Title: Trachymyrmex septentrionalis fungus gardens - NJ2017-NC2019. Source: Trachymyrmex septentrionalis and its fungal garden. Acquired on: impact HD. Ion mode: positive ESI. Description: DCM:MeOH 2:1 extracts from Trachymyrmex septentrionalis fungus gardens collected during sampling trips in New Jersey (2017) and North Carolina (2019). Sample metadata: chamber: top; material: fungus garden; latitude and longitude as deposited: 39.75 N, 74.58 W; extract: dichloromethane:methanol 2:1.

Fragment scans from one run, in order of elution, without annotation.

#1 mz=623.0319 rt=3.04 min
    269.925 [42]
    287.936 [39]
    289.931 [66]
    290.915 [39]
    291.927 [41]
    331.944 [101]
    351.951 [68]
    353.947 [50]
    373.957 [39]
    393.964 [203]
    413.970 [120]
    415.966 [127]
    455.983 [184]
    457.980 [67]
    475.990 [204]
    477.985 [326]
    478.981 [41]
    540.003 [873]
    541.005 [103]
    558.015 [293]
    623.031 [999]

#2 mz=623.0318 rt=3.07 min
    125.966 [45]
    269.925 [38]
    289.931 [74]
    290.915 [47]
    311.938 [40]
    331.945 [114]
    351.951 [83]
    353.947 [40]
    373.958 [44]
    393.964 [223]
    395.959 [48]
    413.970 [135]
    415.967 [125]
    455.982 [188]
    457.977 [57]
    475.989 [199]
    477.986 [387]
    478.983 [43]
    540.005 [882]
    541.006 [94]
    558.015 [317]
    623.032 [999]

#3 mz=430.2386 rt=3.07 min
    81.038 [40]
    84.049 [21]
    95.056 [30]
    99.016 [111]
    102.064 [55]
    115.013 [125]
    123.092 [158]
    124.095 [30]
    135.057 [32]
    147.095 [19]
    159.043 [387]
    160.047 [33]
    176.069 [31]
    187.091 [20]
    189.107 [19]
    200.099 [18]
    216.106 [999]
    217.109 [130]
    218.112 [22]
    239.128 [22]
    242.120 [61]
    298.190 [29]
    333.156 [26]
    411.226 [20]
    427.220 [33]
    428.218 [24]
    428.260 [18]
    430.236 [112]

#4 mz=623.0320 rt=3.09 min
    125.965 [37]
    269.925 [43]
    287.935 [42]
    289.931 [64]
    290.916 [41]
    291.928 [41]
    329.950 [36]
    331.945 [120]
    333.939 [40]
    351.952 [77]
    353.949 [54]
    373.957 [35]
    391.967 [37]
    393.963 [203]
    395.961 [40]
    413.970 [120]
    415.965 [135]
    455.983 [184]
    457.979 [56]
    475.989 [191]
    477.986 [344]
    478.985 [38]
    540.004 [901]
    541.006 [110]
    558.015 [282]
    623.031 [999]

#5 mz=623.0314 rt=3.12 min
    269.924 [38]
    287.934 [37]
    289.931 [68]
    290.916 [51]
    311.938 [38]
    329.949 [42]
    331.944 [94]
    333.941 [42]
    351.951 [87]
    353.949 [52]
    373.958 [41]
    393.964 [230]
    395.961 [38]
    413.972 [141]
    415.966 [118]
    455.982 [179]
    457.979 [57]
    475.991 [213]
    477.986 [347]
    478.982 [39]
    540.005 [969]
    541.008 [105]
    558.015 [313]
    623.032 [999]

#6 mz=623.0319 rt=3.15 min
    269.924 [45]
    274.921 [36]
    287.936 [46]
    289.931 [73]
    290.916 [38]
    291.927 [41]
    311.936 [35]
    331.944 [114]
    351.953 [77]
    353.948 [42]
    373.956 [38]
    393.964 [227]
    395.959 [39]
    413.971 [139]
    415.966 [131]
    455.983 [186]
    457.980 [62]
    475.989 [211]
    477.985 [397]
    478.982 [40]
    540.004 [871]
    541.006 [88]
    558.015 [284]
    623.032 [999]

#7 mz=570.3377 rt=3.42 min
    104.079 [289]
    121.041 [40]
    161.116 [29]
    184.054 [999]
    185.055 [36]
    189.112 [40]
    216.112 [53]
    225.110 [30]
    259.153 [31]
    289.127 [29]
    293.203 [32]
    301.127 [37]
    313.156 [29]
    412.207 [53]
    451.110 [36]
    509.233 [37]
    516.310 [29]
    527.294 [30]
    534.319 [109]
    535.308 [39]
    552.327 [97]
    553.281 [33]
    555.249 [31]
    567.313 [133]
    568.315 [88]
    570.335 [78]

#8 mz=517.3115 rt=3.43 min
    107.060 [123]
    119.061 [160]
    121.076 [82]
    133.078 [169]
    145.077 [206]
    147.059 [97]
    157.080 [110]
    159.093 [96]
    161.076 [91]
    173.114 [153]
    179.088 [90]
    187.128 [196]
    189.108 [104]
    189.145 [94]
    191.125 [114]
    199.130 [133]
    201.111 [122]
    203.124 [105]
    215.125 [111]
    219.123 [161]
    229.105 [91]
    233.138 [146]
    265.130 [113]
    471.305 [129]
    499.295 [162]
    515.257 [178]
    515.289 [221]
    517.313 [999]

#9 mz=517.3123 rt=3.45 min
    131.062 [148]
    133.078 [115]
    145.078 [158]
    151.089 [118]
    159.095 [203]
    161.112 [162]
    171.094 [160]
    173.113 [217]
    175.128 [224]
    187.093 [140]
    187.128 [144]
    189.145 [160]
    195.098 [121]
    199.130 [126]
    201.109 [146]
    203.125 [116]
    231.124 [136]
    233.139 [114]
    335.227 [286]
    465.294 [114]
    471.309 [126]
    483.303 [205]
    497.286 [138]
    499.270 [119]
    514.317 [143]
    515.262 [312]
    515.327 [999]
    517.309 [805]

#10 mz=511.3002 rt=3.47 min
    119.059 [18]
    121.075 [32]
    125.998 [60]
    133.075 [19]
    143.062 [24]
    147.094 [21]
    157.078 [25]
    159.096 [20]
    171.059 [25]
    201.108 [21]
    208.049 [44]
    211.133 [21]
    251.113 [31]
    253.143 [34]
    317.215 [23]
    333.212 [29]
    335.228 [71]
    336.230 [34]
    353.242 [26]
    369.234 [19]
    421.202 [19]
    453.255 [372]
    454.256 [126]
    455.263 [58]
    496.267 [28]
    508.248 [19]
    509.275 [97]
    511.299 [999]

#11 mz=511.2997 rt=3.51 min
    95.056 [64]
    105.043 [40]
    109.075 [51]
    121.038 [35]
    123.053 [42]
    147.094 [37]
    153.109 [36]
    163.089 [38]
    177.069 [48]
    197.112 [62]
    247.123 [44]
    253.148 [42]
    255.090 [48]
    285.175 [40]
    299.155 [46]
    299.189 [38]
    309.154 [42]
    313.204 [40]
    351.229 [50]
    453.259 [402]
    454.260 [155]
    455.271 [51]
    455.315 [38]
    491.255 [40]
    508.257 [44]
    508.295 [57]
    509.270 [197]
    511.300 [999]

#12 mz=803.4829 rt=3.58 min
    84.998 [36]
    96.999 [28]
    111.054 [26]
    127.013 [47]
    127.049 [53]
    129.067 [86]
    145.026 [75]
    147.093 [24]
    155.085 [57]
    159.097 [23]
    161.112 [22]
    163.039 [59]
    205.144 [29]
    217.141 [29]
    219.156 [30]
    367.288 [21]
    385.303 [64]
    395.327 [26]
    407.324 [113]
    408.328 [38]
    425.337 [205]
    426.342 [86]
    443.348 [999]
    444.350 [289]
    445.353 [47]
    461.358 [256]
    462.360 [74]
    623.413 [33]

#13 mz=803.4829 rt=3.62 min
    127.049 [125]
    129.066 [94]
    145.027 [189]
    163.039 [81]
    203.161 [74]
    246.101 [47]
    315.148 [61]
    407.328 [47]
    425.337 [316]
    426.340 [136]
    433.233 [56]
    443.347 [999]
    444.352 [331]
    445.357 [59]
    461.358 [301]
    462.357 [127]
    513.316 [78]
    623.419 [56]

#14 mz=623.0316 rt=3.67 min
    269.925 [48]
    289.932 [82]
    290.916 [47]
    311.936 [40]
    329.949 [43]
    331.945 [128]
    351.952 [78]
    353.946 [46]
    373.959 [38]
    393.964 [221]
    395.960 [45]
    413.971 [145]
    415.967 [127]
    455.983 [187]
    457.979 [59]
    475.990 [201]
    477.985 [356]
    540.004 [998]
    541.008 [97]
    558.016 [316]
    623.032 [999]

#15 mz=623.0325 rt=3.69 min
    125.966 [43]
    269.924 [45]
    287.936 [46]
    289.932 [66]
    290.914 [39]
    291.927 [41]
    329.948 [46]
    331.944 [114]
    333.941 [51]
    351.952 [78]
    353.948 [42]
    373.956 [47]
    393.963 [191]
    413.971 [124]
    415.967 [121]
    455.983 [175]
    457.980 [52]
    475.991 [221]
    477.985 [339]
    478.988 [37]
    540.004 [920]
    541.009 [92]
    558.015 [302]
    559.016 [37]
    623.032 [999]

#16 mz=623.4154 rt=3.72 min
    129.066 [68]
    133.077 [46]
    137.073 [87]
    147.094 [44]
    155.084 [224]
    161.111 [49]
    175.128 [47]
    189.144 [45]
    269.923 [49]
    289.931 [62]
    331.944 [115]
    351.952 [77]
    353.948 [47]
    393.964 [217]
    407.324 [72]
    413.971 [121]
    415.966 [130]
    425.336 [103]
    443.347 [55]
    455.983 [181]
    457.979 [65]
    475.990 [231]
    477.985 [352]
    540.005 [999]
    541.007 [99]
    558.016 [296]
    605.405 [62]
    623.415 [217]

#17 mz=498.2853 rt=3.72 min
    107.059 [36]
    123.054 [40]
    125.997 [999]
    126.998 [48]
    127.992 [40]
    133.077 [47]
    145.077 [51]
    147.092 [49]
    157.078 [79]
    159.096 [111]
    161.111 [49]
    173.114 [69]
    185.114 [36]
    197.114 [47]
    199.131 [37]
    211.130 [54]
    223.133 [46]
    229.143 [35]
    319.232 [56]
    320.237 [43]
    331.074 [40]
    335.230 [45]
    337.242 [218]
    338.250 [70]
    355.256 [177]
    356.259 [39]
    480.272 [125]
    496.263 [63]

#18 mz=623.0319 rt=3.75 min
    125.966 [42]
    133.076 [42]
    137.073 [36]
    155.085 [88]
    267.161 [37]
    269.925 [47]
    289.932 [68]
    290.914 [44]
    291.927 [40]
    331.944 [114]
    333.942 [39]
    351.952 [82]
    353.948 [49]
    373.957 [45]
    393.965 [209]
    395.959 [41]
    413.972 [126]
    415.967 [142]
    425.335 [42]
    455.982 [183]
    457.979 [59]
    475.990 [197]
    477.986 [330]
    540.004 [893]
    541.008 [110]
    558.016 [283]
    559.018 [36]
    623.032 [999]

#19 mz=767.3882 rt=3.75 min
    84.997 [56]
    129.030 [39]
    133.077 [141]
    134.081 [33]
    267.162 [662]
    268.165 [103]
    285.172 [450]
    286.178 [129]
    287.178 [24]
    297.211 [52]
    315.225 [29]
    327.184 [25]
    395.213 [21]
    405.239 [22]
    423.248 [57]
    441.259 [999]
    442.263 [291]
    443.268 [50]
    447.232 [257]
    448.237 [78]
    459.270 [455]
    460.271 [84]
    461.277 [34]
    593.297 [242]
    594.295 [67]
    595.299 [35]
    621.331 [62]
    767.393 [52]

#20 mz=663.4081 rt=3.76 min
    119.059 [33]
    131.059 [27]
    139.088 [29]
    163.051 [25]
    165.070 [28]
    171.098 [23]
    173.112 [21]
    190.034 [28]
    199.128 [24]
    237.093 [22]
    265.129 [38]
    335.172 [26]
    367.119 [26]
    405.177 [21]
    449.312 [21]
    451.318 [35]
    455.308 [44]
    467.310 [42]
    469.326 [24]
    501.319 [479]
    502.322 [190]
    503.323 [50]
    646.360 [21]
    660.338 [24]
    661.353 [112]
    663.409 [999]

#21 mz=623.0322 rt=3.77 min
    125.966 [39]
    269.925 [48]
    289.931 [74]
    290.915 [49]
    291.927 [44]
    331.944 [140]
    351.951 [84]
    353.945 [49]
    393.965 [218]
    413.971 [142]
    415.967 [141]
    455.984 [217]
    457.979 [62]
    475.991 [207]
    477.986 [374]
    540.004 [999]
    541.005 [106]
    558.015 [314]
    623.033 [980]

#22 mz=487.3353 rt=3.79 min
    95.056 [353]
    97.036 [270]
    105.042 [308]
    107.058 [441]
    119.059 [349]
    123.091 [269]
    133.077 [471]
    135.093 [419]
    145.078 [317]
    147.093 [314]
    157.078 [272]
    159.094 [271]
    161.075 [330]
    161.109 [304]
    173.113 [519]
    175.092 [303]
    175.128 [268]
    187.128 [635]
    189.144 [339]
    191.124 [256]
    201.147 [303]
    209.114 [245]
    215.125 [275]
    247.153 [255]
    453.332 [657]
    467.309 [338]
    485.288 [474]
    487.338 [999]

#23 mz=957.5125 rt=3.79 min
    119.058 [49]
    140.995 [72]
    235.156 [56]
    333.150 [54]
    343.258 [48]
    437.207 [57]
    437.335 [262]
    438.339 [83]
    455.349 [999]
    456.347 [216]
    457.347 [89]
    459.267 [50]
    473.357 [319]
    474.359 [121]
    477.117 [91]
    483.312 [93]
    513.326 [57]
    619.419 [48]
    631.384 [50]
    632.386 [106]
    649.400 [86]
    953.483 [59]
    955.472 [65]

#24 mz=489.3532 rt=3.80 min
    95.056 [293]
    107.058 [238]
    109.074 [266]
    119.059 [253]
    121.075 [556]
    123.091 [303]
    133.077 [541]
    135.093 [486]
    145.078 [652]
    147.094 [428]
    157.080 [303]
    159.094 [401]
    161.076 [261]
    161.112 [410]
    173.114 [492]
    175.128 [358]
    187.129 [490]
    189.146 [231]
    193.140 [244]
    197.114 [230]
    199.130 [293]
    201.147 [269]
    205.142 [252]
    453.329 [659]
    455.309 [266]
    487.265 [280]
    487.309 [280]
    489.354 [999]

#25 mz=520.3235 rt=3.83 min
    93.041 [33]
    95.057 [36]
    121.076 [36]
    133.076 [44]
    135.092 [35]
    138.030 [37]
    147.093 [55]
    156.043 [98]
    159.094 [47]
    161.111 [459]
    162.114 [75]
    163.090 [45]
    173.113 [57]
    179.087 [36]
    184.040 [88]
    187.129 [35]
    201.146 [36]
    214.092 [41]
    253.181 [148]
    269.178 [39]
    271.193 [173]
    287.189 [178]
    289.204 [999]
    290.207 [212]
    517.276 [54]
    517.315 [50]
    518.313 [61]
    520.326 [118]

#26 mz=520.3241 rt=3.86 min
    95.058 [42]
    107.058 [28]
    119.060 [30]
    121.074 [36]
    133.079 [34]
    135.094 [28]
    138.030 [46]
    145.082 [32]
    147.094 [59]
    147.981 [31]
    156.043 [80]
    161.111 [352]
    162.114 [42]
    179.085 [62]
    184.041 [39]
    199.128 [38]
    212.076 [32]
    214.090 [39]
    253.181 [156]
    271.192 [144]
    272.197 [29]
    289.205 [999]
    290.208 [236]
    517.274 [37]
    517.315 [55]
    518.314 [29]
    518.347 [30]
    520.323 [108]

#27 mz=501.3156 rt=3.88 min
    107.057 [54]
    109.075 [68]
    119.060 [60]
    121.075 [72]
    125.996 [102]
    133.077 [57]
    135.093 [77]
    145.078 [56]
    147.095 [70]
    159.097 [57]
    161.111 [82]
    163.091 [55]
    173.112 [136]
    175.092 [54]
    175.128 [94]
    185.113 [64]
    187.131 [115]
    201.146 [67]
    213.149 [54]
    231.122 [55]
    233.138 [71]
    464.279 [79]
    465.291 [55]
    467.310 [160]
    483.308 [182]
    484.311 [58]
    499.302 [95]
    501.318 [999]

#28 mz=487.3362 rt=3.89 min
    109.075 [175]
    119.059 [118]
    121.075 [168]
    123.090 [119]
    133.077 [200]
    135.092 [153]
    145.078 [117]
    147.094 [135]
    157.079 [116]
    159.096 [193]
    161.111 [235]
    171.096 [125]
    173.111 [220]
    175.129 [225]
    187.128 [215]
    189.108 [120]
    189.144 [120]
    193.140 [168]
    197.117 [121]
    199.130 [133]
    203.127 [150]
    215.127 [178]
    231.083 [175]
    453.333 [159]
    467.312 [227]
    469.325 [167]
    485.320 [395]
    487.338 [999]

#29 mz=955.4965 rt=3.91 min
    84.997 [19]
    129.029 [25]
    140.996 [36]
    147.042 [40]
    159.006 [17]
    163.040 [14]
    177.019 [14]
    247.155 [20]
    395.292 [11]
    423.320 [32]
    424.325 [19]
    435.321 [284]
    436.322 [80]
    437.330 [22]
    453.332 [999]
    454.335 [340]
    455.340 [80]
    471.342 [353]
    472.346 [105]
    473.350 [22]
    611.359 [52]
    612.355 [18]
    617.407 [15]
    629.372 [42]
    630.382 [13]
    647.380 [23]
    953.440 [19]

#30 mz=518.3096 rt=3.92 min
    95.058 [105]
    119.060 [100]
    121.076 [120]
    133.077 [558]
    138.035 [122]
    147.095 [222]
    156.046 [144]
    157.079 [183]
    161.075 [112]
    191.085 [103]
    205.141 [107]
    233.135 [101]
    239.163 [109]
    249.141 [105]
    251.164 [101]
    269.178 [352]
    279.029 [101]
    285.173 [999]
    286.175 [287]
    287.189 [841]
    288.193 [146]
    481.292 [121]
    497.289 [132]
    501.319 [105]
    515.327 [365]
    516.301 [308]
    516.327 [303]
    518.310 [199]

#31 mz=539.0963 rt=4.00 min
    95.057 [21]
    111.053 [18]
    121.038 [21]
    133.078 [16]
    135.054 [22]
    135.092 [19]
    145.078 [33]
    147.098 [17]
    151.053 [21]
    157.080 [16]
    165.070 [20]
    181.102 [21]
    335.057 [17]
    338.224 [23]
    377.057 [54]
    378.066 [28]
    387.080 [27]
    389.094 [21]
    399.218 [16]
    403.036 [135]
    404.041 [20]
    488.327 [23]
    491.287 [17]
    495.268 [17]
    497.080 [46]
    536.267 [17]
    537.278 [65]
    539.095 [999]

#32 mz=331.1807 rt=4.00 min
    105.044 [43]
    107.057 [44]
    109.073 [54]
    129.044 [63]
    131.061 [95]
    133.076 [92]
    143.062 [63]
    147.100 [42]
    149.074 [54]
    157.042 [72]
    157.080 [117]
    159.060 [260]
    160.064 [59]
    161.076 [77]
    171.060 [153]
    171.097 [47]
    185.079 [73]
    188.065 [48]
    203.089 [999]
    204.093 [90]
    215.089 [206]
    227.127 [71]
    229.111 [89]
    239.130 [83]
    267.158 [68]
    285.171 [63]
    313.166 [76]
    331.181 [260]

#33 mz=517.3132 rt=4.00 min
    107.058 [89]
    133.077 [85]
    135.092 [74]
    147.058 [70]
    147.093 [68]
    159.096 [131]
    161.112 [139]
    171.098 [85]
    173.112 [86]
    175.094 [68]
    187.090 [67]
    187.128 [80]
    189.109 [80]
    219.121 [92]
    233.139 [68]
    267.163 [151]
    271.197 [109]
    301.168 [75]
    315.148 [78]
    427.241 [75]
    471.310 [132]
    483.305 [93]
    497.289 [99]
    499.294 [80]
    514.281 [107]
    514.318 [236]
    515.330 [999]
    517.310 [453]

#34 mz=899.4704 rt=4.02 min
    84.999 [164]
    111.018 [118]
    127.014 [79]
    129.030 [410]
    145.027 [67]
    147.041 [426]
    157.075 [99]
    161.075 [79]
    213.061 [77]
    239.075 [210]
    253.181 [999]
    254.185 [162]
    257.085 [68]
    271.192 [577]
    272.193 [110]
    275.100 [123]
    293.112 [110]
    427.280 [171]
    428.281 [153]
    433.254 [178]
    445.291 [372]
    446.292 [137]
    447.294 [77]
    579.312 [81]
    607.353 [176]
    608.351 [68]
    753.415 [185]
    754.406 [94]

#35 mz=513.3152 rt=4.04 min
    107.057 [31]
    121.074 [27]
    125.032 [25]
    131.061 [33]
    133.077 [42]
    147.095 [47]
    157.079 [37]
    161.110 [37]
    261.132 [44]
    267.161 [33]
    283.156 [37]
    285.172 [44]
    315.147 [25]
    317.162 [28]
    337.156 [25]
    387.207 [31]
    427.237 [28]
    433.267 [34]
    439.321 [33]
    479.274 [28]
    483.272 [55]
    493.292 [48]
    497.278 [43]
    499.316 [30]
    510.301 [33]
    511.262 [128]
    511.300 [222]
    513.316 [999]

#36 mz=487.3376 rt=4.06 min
    93.039 [134]
    95.057 [193]
    107.059 [160]
    109.073 [135]
    121.075 [174]
    133.076 [267]
    135.092 [241]
    145.079 [157]
    147.094 [242]
    149.109 [132]
    159.095 [267]
    161.074 [151]
    161.112 [260]
    173.111 [167]
    175.127 [278]
    177.144 [149]
    185.112 [160]
    187.094 [165]
    187.129 [188]
    189.144 [292]
    199.131 [221]
    201.146 [132]
    205.141 [277]
    213.111 [148]
    215.125 [179]
    467.316 [143]
    485.318 [202]
    487.340 [999]

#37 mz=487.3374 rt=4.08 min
    107.057 [181]
    121.077 [136]
    123.091 [188]
    133.077 [167]
    145.078 [151]
    147.095 [187]
    157.077 [149]
    159.095 [212]
    161.111 [144]
    171.098 [173]
    173.112 [293]
    175.128 [274]
    185.114 [199]
    187.129 [263]
    189.145 [282]
    201.144 [166]
    205.140 [161]
    206.143 [138]
    215.124 [129]
    229.142 [130]
    235.152 [216]
    285.176 [167]
    441.327 [265]
    451.316 [128]
    485.256 [131]
    485.279 [176]
    485.322 [251]
    487.338 [999]

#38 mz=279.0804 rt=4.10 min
    93.041 [20]
    94.977 [23]
    95.054 [17]
    118.045 [14]
    128.040 [17]
    129.044 [30]
    157.076 [13]
    171.016 [70]
    173.031 [144]
    183.021 [19]
    201.028 [999]
    202.032 [120]
    203.037 [14]
    219.007 [14]
    219.040 [709]
    220.046 [116]
    277.131 [16]
    279.081 [839]

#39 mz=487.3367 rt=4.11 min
    95.056 [109]
    107.057 [113]
    119.060 [108]
    121.075 [168]
    123.054 [96]
    133.077 [108]
    135.092 [117]
    145.079 [125]
    147.093 [195]
    159.096 [148]
    161.112 [168]
    171.097 [111]
    173.111 [125]
    175.127 [145]
    177.143 [180]
    187.128 [198]
    189.145 [192]
    197.114 [115]
    205.142 [96]
    215.128 [100]
    233.137 [132]
    261.134 [171]
    315.186 [144]
    425.298 [96]
    451.314 [99]
    469.325 [212]
    485.307 [114]
    487.337 [999]

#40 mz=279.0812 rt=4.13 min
    91.025 [18]
    94.975 [19]
    105.039 [19]
    109.037 [23]
    129.045 [20]
    171.015 [18]
    173.032 [128]
    174.035 [18]
    183.018 [26]
    191.066 [20]
    201.029 [999]
    202.032 [79]
    219.041 [746]
    220.044 [74]
    221.046 [22]
    279.081 [720]

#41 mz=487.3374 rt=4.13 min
    107.057 [138]
    109.037 [130]
    109.073 [163]
    119.059 [153]
    121.075 [123]
    123.091 [175]
    131.061 [133]
    133.076 [138]
    135.093 [123]
    145.078 [186]
    149.109 [119]
    161.111 [162]
    171.097 [109]
    173.113 [170]
    175.128 [150]
    177.070 [344]
    177.144 [145]
    187.128 [185]
    189.146 [235]
    201.110 [107]
    201.147 [113]
    215.124 [113]
    227.126 [106]
    233.138 [124]
    261.138 [110]
    451.319 [114]
    485.283 [152]
    487.338 [999]

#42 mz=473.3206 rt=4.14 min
    95.056 [475]
    105.041 [484]
    107.058 [481]
    109.074 [597]
    121.075 [587]
    123.091 [508]
    133.078 [999]
    135.092 [784]
    145.077 [503]
    147.092 [535]
    159.094 [620]
    161.075 [469]
    173.110 [406]
    175.091 [421]
    175.129 [502]
    177.071 [526]
    187.129 [524]
    189.146 [665]
    199.129 [724]
    201.147 [490]
    215.162 [427]
    247.155 [526]
    250.156 [447]
    267.161 [412]
    285.172 [610]
    301.170 [427]
    455.349 [406]
    457.324 [557]

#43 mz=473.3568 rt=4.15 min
    95.057 [97]
    107.058 [144]
    109.073 [128]
    119.059 [127]
    121.074 [85]
    123.090 [124]
    133.078 [201]
    135.092 [146]
    145.078 [134]
    147.094 [161]
    149.074 [83]
    149.110 [140]
    157.080 [91]
    159.095 [197]
    161.075 [94]
    161.112 [138]
    163.127 [89]
    173.112 [124]
    175.092 [118]
    175.128 [134]
    185.111 [84]
    199.129 [107]
    250.156 [150]
    285.173 [176]
    301.169 [96]
    439.309 [91]
    455.344 [119]
    473.358 [999]

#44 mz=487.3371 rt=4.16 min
    95.057 [145]
    109.074 [208]
    119.059 [215]
    121.074 [186]
    133.077 [241]
    135.055 [134]
    135.093 [209]
    145.078 [152]
    147.095 [263]
    149.075 [166]
    157.079 [148]
    159.095 [325]
    161.076 [162]
    175.127 [347]
    177.071 [243]
    187.129 [226]
    189.144 [213]
    201.109 [120]
    215.128 [137]
    269.177 [145]
    329.202 [170]
    425.300 [152]
    449.262 [141]
    451.316 [153]
    469.325 [194]
    485.284 [212]
    485.324 [203]
    487.338 [999]

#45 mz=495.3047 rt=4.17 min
    81.039 [148]
    93.039 [202]
    95.056 [350]
    107.057 [204]
    109.075 [169]
    119.061 [144]
    123.053 [171]
    133.076 [322]
    135.095 [257]
    145.078 [292]
    147.093 [287]
    159.095 [255]
    171.090 [148]
    173.113 [234]
    187.127 [165]
    209.116 [169]
    211.128 [156]
    217.106 [313]
    233.141 [274]
    243.121 [148]
    313.204 [234]
    335.248 [189]
    437.267 [184]
    439.279 [350]
    441.259 [139]
    481.288 [195]
    493.273 [279]
    495.304 [999]

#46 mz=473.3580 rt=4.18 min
    93.041 [115]
    95.055 [222]
    107.059 [153]
    109.074 [150]
    119.059 [113]
    121.075 [146]
    123.090 [116]
    133.076 [211]
    135.093 [241]
    145.078 [186]
    147.095 [100]
    149.111 [93]
    157.078 [155]
    159.094 [168]
    161.111 [132]
    171.097 [119]
    173.112 [176]
    175.127 [188]
    177.145 [108]
    187.129 [163]
    189.145 [206]
    191.089 [92]
    199.133 [92]
    201.144 [175]
    250.156 [99]
    301.171 [106]
    455.345 [104]
    473.359 [999]

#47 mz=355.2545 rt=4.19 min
    81.038 [56]
    95.058 [78]
    105.042 [87]
    107.057 [102]
    119.059 [115]
    121.075 [88]
    131.059 [63]
    145.078 [208]
    147.094 [146]
    157.079 [136]
    159.095 [130]
    161.111 [294]
    163.092 [125]
    173.112 [165]
    175.091 [284]
    175.129 [116]
    201.145 [252]
    211.133 [64]
    213.146 [74]
    229.144 [99]
    239.165 [81]
    257.176 [65]
    319.232 [146]
    320.235 [72]
    337.245 [358]
    338.246 [66]
    353.149 [167]
    355.256 [999]

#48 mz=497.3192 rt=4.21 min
    121.073 [22]
    131.061 [13]
    147.094 [26]
    149.109 [15]
    159.095 [30]
    161.110 [17]
    173.112 [66]
    175.128 [23]
    177.107 [18]
    187.128 [21]
    205.110 [13]
    205.141 [38]
    213.147 [14]
    219.121 [56]
    233.139 [47]
    255.163 [16]
    261.170 [14]
    265.131 [41]
    301.167 [32]
    329.163 [13]
    347.179 [26]
    389.278 [25]
    407.290 [25]
    435.284 [17]
    453.295 [89]
    481.291 [26]
    495.304 [45]
    497.320 [999]

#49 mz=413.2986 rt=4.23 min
    93.040 [383]
    95.055 [428]
    107.058 [830]
    109.074 [999]
    119.059 [409]
    121.075 [423]
    133.077 [447]
    145.079 [723]
    147.094 [797]
    159.098 [528]
    161.075 [371]
    163.090 [490]
    175.091 [763]
    185.112 [352]
    187.092 [473]
    189.109 [416]
    191.088 [438]
    203.159 [359]
    211.129 [502]
    227.124 [357]
    243.163 [345]
    245.138 [733]
    251.167 [340]
    259.157 [635]
    267.161 [395]
    285.176 [452]
    313.202 [380]
    397.302 [861]

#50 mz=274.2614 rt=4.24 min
    70.032 [31]
    88.046 [85]
    95.055 [10]
    97.071 [9]
    102.062 [48]
    106.058 [109]
    111.018 [16]
    119.060 [12]
    121.078 [9]
    138.983 [9]
    167.063 [9]
    212.223 [17]
    230.231 [41]
    256.249 [160]
    257.255 [31]
    274.261 [999]

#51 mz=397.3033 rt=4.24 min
    95.057 [279]
    105.042 [236]
    107.058 [294]
    119.059 [442]
    121.075 [221]
    133.077 [999]
    135.092 [305]
    145.079 [273]
    147.094 [354]
    157.078 [241]
    159.096 [305]
    161.073 [235]
    161.111 [392]
    163.092 [190]
    173.076 [513]
    175.092 [314]
    185.115 [192]
    191.088 [661]
    199.127 [186]
    201.110 [187]
    203.162 [481]
    217.178 [195]
    245.143 [183]
    245.212 [259]
    271.157 [196]
    285.173 [375]
    379.297 [256]
    397.306 [432]
